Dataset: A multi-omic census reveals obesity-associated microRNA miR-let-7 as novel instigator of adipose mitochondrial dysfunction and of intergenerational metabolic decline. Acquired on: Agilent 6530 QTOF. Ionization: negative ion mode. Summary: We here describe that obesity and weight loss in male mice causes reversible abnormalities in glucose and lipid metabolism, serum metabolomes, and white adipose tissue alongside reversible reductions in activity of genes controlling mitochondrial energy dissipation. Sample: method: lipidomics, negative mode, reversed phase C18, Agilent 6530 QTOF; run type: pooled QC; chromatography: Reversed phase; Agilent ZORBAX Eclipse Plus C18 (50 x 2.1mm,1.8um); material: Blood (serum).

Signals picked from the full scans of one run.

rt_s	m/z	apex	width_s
61	233.022	1.3e3	9
61	447.209	1.1e3	7
61	844.451	1.1e3	3
62	113.987	2.4e3	19
62	573.337	1.7e3	9
62	598.344	1.7e3	8
62	599.351	1.7e3	8
62	596.336	1.1e3	6
62	1261.683	1.1e3	9
62	639.362	1.1e3	6
62	455.241	1.2e3	6
63	314.978	1.4e3	15
63	449.152	1.3e3	4
63	1642.014	1.2e3	5
63	473.273	1.2e3	14
63	157.119	1.2e3	37
63	173.081	1.2e3	2
63	1203.680	2.1e3	9
63	212.094	1.4e3	12
63	183.005	1.3e3	4
63	128.032	1.3e3	22
63	640.291	1.3e3	7
63	1617.010	1.2e3	4
63	225.056	1.2e3	2
64	1179.679	2.9e3	6
64	529.315	2.6e3	6
64	564.326	2.5e3	12
64	294.178	2.3e3	17
64	303.156	2.1e3	8
64	784.341	1.4e3	10
64	459.256	1.3e3	8
64	1227.683	1.3e3	8
64	426.228	1.1e3	6
64	425.232	3.0e3	6
64	221.018	2.6e3	15
64	718.410	2.3e3	4
64	195.080	2.0e3	11
64	601.340	1.8e3	7
64	1169.679	1.8e3	7
64	121.029	1.8e3	49
